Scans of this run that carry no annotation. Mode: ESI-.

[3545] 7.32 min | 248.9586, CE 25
85.080 (11), 93.946 (10), 112.984 (999), 126.903 (11), 136.908 (25), 154.973 (12), 180.910 (247), 180.971 (18), 198.920 (19)

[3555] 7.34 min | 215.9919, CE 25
144.007 (22), 157.862 (5), 215.992 (999)

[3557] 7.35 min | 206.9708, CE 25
118.991 (153), 121.028 (24), 135.043 (10), 139.005 (13), 162.981 (999), 164.895 (17), 206.971 (435)

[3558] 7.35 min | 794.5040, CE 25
95.993 (12), 150.906 (14), 168.957 (13), 255.232 (111), 279.231 (32), 280.235 (24), 303.232 (51), 304.234 (46), 452.273 (66), 538.173 (16), 601.717 (15), 794.505 (999)

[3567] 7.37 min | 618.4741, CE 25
110.929 (21), 155.069 (31), 356.054 (17), 364.251 (24), 442.406 (20), 608.622 (18), 618.473 (999)

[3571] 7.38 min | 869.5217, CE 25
123.156 (38), 152.994 (63), 198.227 (30), 230.775 (48), 241.010 (174), 267.230 (148), 270.168 (30), 285.257 (213), 297.037 (46), 303.230 (214), 329.246 (999), 359.142 (35), 403.224 (111), 565.275 (116), 690.265 (34), 869.516 (724)

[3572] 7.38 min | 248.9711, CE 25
110.931 (7), 110.939 (8), 112.984 (601), 125.850 (7), 129.082 (7), 136.908 (15), 154.971 (9), 180.911 (156), 180.971 (8), 198.921 (11), 248.971 (999)

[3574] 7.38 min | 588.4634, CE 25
147.113 (15), 273.279 (8), 381.205 (8), 588.464 (999)

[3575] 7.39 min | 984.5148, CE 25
106.108 (22), 112.984 (999), 139.001 (23), 180.971 (67), 300.310 (27), 641.512 (26)

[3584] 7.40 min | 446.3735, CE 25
82.102 (7), 236.099 (7), 446.374 (999)

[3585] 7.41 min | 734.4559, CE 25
134.147 (45), 140.010 (59), 193.121 (129), 196.035 (52), 199.164 (51), 211.132 (213), 225.148 (943), 253.216 (540), 255.231 (509), 257.226 (219), 301.215 (999), 303.231 (103), 329.683 (52), 450.259 (146), 480.308 (100), 577.480 (51), 674.439 (83), 688.451 (422)

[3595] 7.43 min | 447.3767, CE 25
115.931 (22), 146.960 (26), 156.837 (37), 174.954 (827), 239.932 (24), 242.942 (307), 310.867 (59), 328.929 (25), 447.377 (999)

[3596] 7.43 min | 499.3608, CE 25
86.084 (88), 125.095 (999), 172.136 (92), 174.954 (81), 187.095 (555), 227.761 (198), 229.746 (85), 243.121 (461), 255.231 (894), 261.132 (599), 294.885 (241), 304.767 (97), 499.361 (597)

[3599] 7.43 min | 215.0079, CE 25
214.959 (8), 215.008 (999), 215.056 (6)

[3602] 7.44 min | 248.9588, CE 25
103.086 (11), 112.984 (999), 136.908 (23), 180.910 (249), 180.971 (13), 198.922 (13)

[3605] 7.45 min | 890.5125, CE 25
112.984 (999), 146.933 (37), 202.183 (34), 230.274 (37), 279.230 (85), 280.233 (63), 331.263 (68), 332.263 (45), 466.034 (29), 822.534 (113), 832.520 (52)

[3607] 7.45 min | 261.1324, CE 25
125.095 (420), 126.904 (74), 187.096 (999), 214.925 (108), 261.132 (504)

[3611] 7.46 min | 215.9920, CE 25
144.007 (20), 215.992 (999)

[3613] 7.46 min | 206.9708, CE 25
118.991 (143), 121.028 (25), 162.981 (999), 163.075 (14), 164.893 (24), 206.971 (415)

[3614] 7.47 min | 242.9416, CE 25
110.023 (25), 146.959 (277), 174.954 (999), 200.055 (20), 225.147 (12)

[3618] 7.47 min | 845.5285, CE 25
274.851 (181), 283.239 (158), 285.257 (184), 294.131 (165), 303.230 (405), 305.247 (971), 307.262 (999), 327.232 (555), 329.246 (539), 331.261 (310), 843.869 (152), 845.533 (764)

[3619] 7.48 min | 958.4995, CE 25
110.974 (34), 112.984 (999), 180.971 (52), 203.766 (30), 284.339 (33), 295.200 (28), 331.262 (52), 334.209 (29), 553.553 (30), 572.934 (27), 597.339 (28), 757.228 (31), 822.535 (43)

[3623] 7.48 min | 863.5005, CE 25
110.928 (23), 152.994 (21), 259.242 (51), 281.211 (42), 281.247 (999), 283.262 (31), 283.973 (23), 303.231 (969), 303.270 (47), 347.258 (26), 661.229 (27), 758.488 (23), 795.512 (643), 795.649 (19)

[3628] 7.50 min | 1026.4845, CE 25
85.022 (55), 112.984 (999), 180.971 (132), 248.960 (91), 269.027 (58), 419.656 (63), 709.872 (74)

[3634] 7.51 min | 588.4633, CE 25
147.111 (12), 588.463 (999)

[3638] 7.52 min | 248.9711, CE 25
110.916 (7), 112.984 (494), 136.908 (12), 152.916 (8), 180.911 (130), 220.904 (7), 229.788 (12), 248.971 (999)

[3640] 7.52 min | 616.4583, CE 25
80.964 (370), 157.805 (55), 273.972 (69), 296.256 (84), 308.259 (170), 310.274 (135), 534.484 (441), 616.458 (999)

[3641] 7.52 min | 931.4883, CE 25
100.117 (74), 120.013 (85), 133.152 (79), 144.879 (89), 244.920 (83), 281.247 (979), 303.231 (999), 795.514 (933)

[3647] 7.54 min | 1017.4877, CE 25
97.945 (48), 102.955 (49), 146.857 (39), 241.010 (202), 255.230 (127), 283.241 (49), 289.235 (46), 315.049 (43), 327.230 (194), 357.037 (36), 376.054 (43), 391.225 (95), 553.271 (90), 564.517 (43), 625.274 (47), 881.513 (999)

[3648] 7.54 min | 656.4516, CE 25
104.855 (11), 147.113 (20), 181.053 (10), 255.233 (18), 501.605 (11), 588.464 (999)

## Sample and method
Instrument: Thermo Q Exactive Plus Orbitrap
Run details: method: negative mode, reversed phase C18; run type: pooled QC; material: Liver; chromatography: Reversed phase; ACQUITY UPLC CSH C18 (100 x 2.1mm,1.7um)
Title: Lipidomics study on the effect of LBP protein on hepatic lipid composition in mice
